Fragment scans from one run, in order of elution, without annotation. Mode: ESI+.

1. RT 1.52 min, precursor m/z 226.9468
strong (>30%): 158.964
medium (5-30%): 212.122 209.151 196.121 193.797 183.092 181.096 180.100 179.115 160.971 156.084 156.067 139.057 138.131 138.053 129.041 117.055 115.056 108.987 103.052 102.127 95.996
weak (<5%): 154.909 119.088

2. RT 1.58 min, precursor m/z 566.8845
strong (>30%): 303.098 283.106 249.061 226.952 175.034 158.964
medium (5-30%): 565.257 550.209 488.205 478.226 453.195 435.195 365.178 365.146 362.927 338.134 320.098 305.056 298.116 287.106 287.040 284.108 283.071 279.139 276.118 264.132 250.116 250.065 227.103 188.070 187.106 183.148 159.969 136.077 132.101 129.100

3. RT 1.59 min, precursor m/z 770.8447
strong (>30%): 602.247 488.212 283.106 264.132 249.061 227.077 226.952 187.108 175.034
medium (5-30%): 618.171 600.154 593.255 593.192 575.169 569.312 568.193 532.248 511.227 503.187 498.901 497.152 494.221 494.180 472.213 466.226 463.259 398.156 395.064 387.124 385.174 362.928 322.668 311.010 299.118 298.114 250.117

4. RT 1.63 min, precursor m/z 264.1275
strong (>30%): 136.075 107.048
medium (5-30%): 261.123 155.080 154.074 130.049 129.102 120.080 113.070 110.071 108.051 98.059 96.043
weak (<5%): 244.170 147.113 137.077 119.049 97.968

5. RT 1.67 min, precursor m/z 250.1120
strong (>30%): 120.080
medium (5-30%): 209.126 203.082 202.101 199.106 195.156 193.134 175.034 166.088 164.095 160.097 160.075 158.061 149.071 135.092 132.104 132.044 130.084 130.064 129.102 121.083 110.096 110.070 105.033 104.049 103.053 102.054
weak (<5%): 206.080 186.056 165.095 163.088 162.090 139.094 136.075 135.065 100.020

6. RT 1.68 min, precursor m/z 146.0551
strong (>30%): 128.049 118.064 117.056 105.043 104.050 103.053
medium (5-30%): 143.072 132.067 131.049 130.065 129.043 127.053 120.080 102.054 101.052 101.037 96.045 95.047

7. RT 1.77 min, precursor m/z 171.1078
strong (>30%): 168.078 167.071 154.065 144.078 143.071 130.063 128.060 123.092 122.058 118.064 115.052 114.090 114.043 107.054 104.056 98.094 97.063 96.078 96.026
medium (5-30%): 169.064 159.089 155.087 155.063 149.106 145.084 137.105 134.071 132.045 131.088 129.067 121.074 120.067 117.057 105.038 102.045 96.043

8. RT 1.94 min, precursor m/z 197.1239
strong (>30%): 120.080 103.053
medium (5-30%): 154.074 135.042 110.070 107.048 100.074 98.060
weak (<5%): 153.065 136.085 124.111 123.091 107.009 104.057

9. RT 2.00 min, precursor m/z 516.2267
strong (>30%): 302.134 261.123
medium (5-30%): 303.137 285.122 259.109 244.128 231.113 225.122 215.139 205.082 187.108 155.081 136.075 129.101 127.085 120.080 102.053
weak (<5%): 514.260 286.105 284.123 201.123 148.060 132.102 110.070 107.048

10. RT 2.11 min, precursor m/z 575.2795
strong (>30%): 575.283 428.214 331.161 279.135 251.139 245.129 217.134 187.108 120.080
medium (5-30%): 573.290 555.249 554.247 429.216 408.178 314.136 298.116 286.106 280.137 276.118 268.093 259.111 258.110 252.142 246.133 244.129 226.119 217.083 216.098 201.122 195.115 188.111 164.108 147.076 129.102 126.055 102.054

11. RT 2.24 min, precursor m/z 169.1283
strong (>30%): 123.090 122.082 121.075
medium (5-30%): 167.081 153.996 150.074 150.047 147.065 141.139 140.128 138.017 134.917 133.023 132.051 129.996 128.047 127.034 126.088 125.026 124.111 123.063 121.095 120.080 118.065 117.056 113.069 111.998 111.983 109.088 108.067 107.980 107.059 103.054 102.046 99.131 95.056

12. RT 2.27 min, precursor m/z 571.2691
strong (>30%): 187.108
medium (5-30%): 428.214 385.172 367.161 339.166 331.161 286.104 268.093 261.124 258.108 251.138 245.128 244.129 226.119 217.133 188.110 185.056 126.054 120.080 110.070
weak (<5%): 429.216 408.172 129.101

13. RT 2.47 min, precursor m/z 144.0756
strong (>30%): 142.060 134.919 130.059 128.063 128.048 127.071 127.055 126.043 118.069 117.071 117.057 116.055 115.054 106.047 105.045 103.055 102.044 100.112 97.038
medium (5-30%): 129.051 126.963 117.099 116.079 111.980 104.049 95.047

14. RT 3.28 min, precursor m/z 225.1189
strong (>30%): 181.097 125.070
medium (5-30%): 212.038 153.102 129.102 116.069
weak (<5%): 158.028 108.043 98.059

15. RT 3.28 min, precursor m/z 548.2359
strong (>30%): 442.666 442.164
medium (5-30%): 548.240 443.167 393.678 393.175 375.177 374.175 373.171 227.121 226.118 213.159 185.165
weak (<5%): 300.154

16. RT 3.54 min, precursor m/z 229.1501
strong (>30%): 181.097 125.070
medium (5-30%): 182.101 153.101 129.101 126.074 110.070 107.048 103.053 98.058
weak (<5%): 120.078

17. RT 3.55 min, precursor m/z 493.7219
strong (>30%): 230.113
medium (5-30%): 231.117 155.081
weak (<5%): 268.165

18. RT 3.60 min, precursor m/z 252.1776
strong (>30%): 193.134 151.086
medium (5-30%): 194.136 177.103 150.078 149.070 123.055 122.083 121.075
weak (<5%): 123.090 95.059

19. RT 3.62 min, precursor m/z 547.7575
strong (>30%): 442.186 441.685 213.159 185.165
medium (5-30%): 547.763 442.685 441.193 393.197 392.696 374.156 245.113 229.153 214.164
weak (<5%): 544.292 186.168 147.076 129.102

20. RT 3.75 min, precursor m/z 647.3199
strong (>30%): 314.171
medium (5-30%): 640.839 634.355 459.246 339.203 322.176 321.193 276.171 227.139 226.118 217.118 208.108 181.097
weak (<5%): 427.255 211.144 209.091

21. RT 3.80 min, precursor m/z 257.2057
strong (>30%): 142.085 114.090
medium (5-30%): 213.160 188.176 185.165 130.063 115.093
weak (<5%): 143.089 120.080 110.070

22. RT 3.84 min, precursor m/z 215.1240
strong (>30%): 167.061 140.049 120.081 103.053
medium (5-30%): 211.145 191.085 189.070 185.072 183.148 179.137 178.134 169.074 168.080 168.063 154.072 152.138 146.097 146.079 142.046 141.055 139.039 134.956 130.066 129.041 128.059 119.072 113.070 113.035 111.043 110.070 105.068 98.057 97.074
weak (<5%): 149.049 144.079 131.086

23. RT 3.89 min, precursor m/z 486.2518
strong (>30%): 341.182 245.123 244.129 217.133 120.080
medium (5-30%): 342.185 246.129 227.102 218.137 213.124 147.076 130.049 126.054 98.059
weak (<5%): 226.119 195.113 121.083 116.070 110.070 102.054

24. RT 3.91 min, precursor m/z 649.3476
strong (>30%): 314.171
medium (5-30%): 635.353 634.355 427.255 339.203 322.176 315.174 226.119 217.118
weak (<5%): 419.229 321.192 208.108

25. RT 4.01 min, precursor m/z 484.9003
strong (>30%): 245.114
medium (5-30%): 484.904 479.568 479.234 478.901 392.182 341.182 244.129 217.133

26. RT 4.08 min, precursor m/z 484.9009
strong (>30%): 484.905 245.114
medium (5-30%): 479.568 479.235 478.901 392.182 341.182 244.129 217.133
weak (<5%): 116.070

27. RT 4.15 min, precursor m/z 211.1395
strong (>30%): 183.150 154.073 138.127 98.059
medium (5-30%): 155.154 155.078 153.066 137.070 127.086 114.090 112.026 99.062
weak (<5%): 139.131 125.070 110.059

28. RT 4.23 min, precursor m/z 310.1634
strong (>30%): 244.165 104.052
medium (5-30%): 245.168 245.149 245.129 226.155 217.133 147.112 130.085 129.101 120.080
weak (<5%): 286.166 105.054 101.106

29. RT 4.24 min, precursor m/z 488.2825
strong (>30%): 341.182 245.128 244.165 244.129 217.133 120.080
medium (5-30%): 488.286 342.184 279.134 246.132 245.169 227.104 226.155 218.136 211.144 195.113 183.150 147.112 147.076 130.049 129.101 126.055 121.083 116.070 110.070 104.052 98.059
weak (<5%): 391.233 376.184 215.142 156.076 148.060 102.054

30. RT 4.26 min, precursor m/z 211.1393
strong (>30%): 183.150 154.073 138.127 114.091 98.059
medium (5-30%): 194.118 167.060 166.123 155.153 155.077 153.066 139.131 137.071 127.085 112.026 110.060 99.062 96.044
weak (<5%): 140.048 137.107 120.080 115.093

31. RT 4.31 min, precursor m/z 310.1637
strong (>30%): 244.165 104.052
medium (5-30%): 286.166 245.168 245.149 245.129 226.155 217.133 201.123 147.112 130.085 129.102 120.080

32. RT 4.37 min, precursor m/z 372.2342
strong (>30%): 372.237 279.198
medium (5-30%): 279.699 188.070 159.092
weak (<5%): 363.723 342.714 284.208 280.200 256.211 239.187 230.164 221.158 205.097 126.102 115.086 112.086 104.052

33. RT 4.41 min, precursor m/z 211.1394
strong (>30%): 154.073 138.127 114.090 98.059
medium (5-30%): 183.149 155.154 153.065 127.086 110.059
weak (<5%): 194.118 139.130 115.094 99.062 96.079

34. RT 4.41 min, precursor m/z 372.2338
strong (>30%): 372.237 279.198
medium (5-30%): 279.699 188.070 159.092
weak (<5%): 363.725 342.714 287.219 280.200 270.192 256.195 242.197 225.171 223.157 205.097 126.102 115.086 112.086

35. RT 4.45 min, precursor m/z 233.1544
strong (>30%): 183.113
medium (5-30%): 233.157 231.171 231.115 220.144 187.087 185.165 184.115 159.091 155.118 138.091 132.101 132.081 129.101 127.085 120.080 116.070 115.084
weak (<5%): 194.164 158.084 112.086 98.022

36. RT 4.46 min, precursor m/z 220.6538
strong (>30%): 195.088 192.094 191.088 182.122 180.102 178.139 177.140 175.119 162.088 150.056 148.096 146.028 137.016 134.955 133.036 128.060 120.079 112.086 112.017 111.091 110.084 110.071 107.059 104.050 98.020
medium (5-30%): 200.130 199.086 165.053 163.017 152.069 147.087 144.081 138.035 129.101 127.093 96.063

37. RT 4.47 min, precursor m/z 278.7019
strong (>30%): 220.089 192.093 191.086 131.049 120.080
medium (5-30%): 221.089 219.082 209.141 205.100 204.138 204.091 203.085 202.078 201.066 193.095 178.060 171.112 169.135 169.097 164.117 160.050 159.093 146.059 141.102 136.075 132.054 130.065 130.049 129.101 121.081 114.040 110.070 107.048 105.044 103.053 95.059

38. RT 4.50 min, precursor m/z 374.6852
strong (>30%): 372.238 244.166 233.096 185.092 167.082
medium (5-30%): 372.740 279.198 245.168 245.149 245.129 226.155 217.134 215.085 168.085 147.112 130.086 129.102 120.080 104.052 102.054
weak (<5%): 243.080 188.072

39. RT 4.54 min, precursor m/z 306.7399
strong (>30%): 213.160 188.176 142.086 114.090
medium (5-30%): 306.744 287.245 244.166 244.130 214.162 199.144 197.129 185.165 181.096 174.055 173.091 171.149 169.135 146.059 129.102 120.080 116.070 115.093 110.070 104.052 100.074
weak (<5%): 143.118 143.089

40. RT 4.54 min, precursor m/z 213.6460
strong (>30%): 211.144 114.090 98.058
medium (5-30%): 183.150 168.103 155.154 154.072 138.127
weak (<5%): 211.089 139.128 127.085 120.080 103.052

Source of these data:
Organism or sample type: Photorhabdus or Xenorhabdus
MS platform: impact
Preparation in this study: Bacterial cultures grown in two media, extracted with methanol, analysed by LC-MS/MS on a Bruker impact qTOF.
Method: Bruker impact qTOF LC-MS/MS
Material: bacterial culture extract
Extract: methanol
Data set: PhotoXeno Thai screen
Accession: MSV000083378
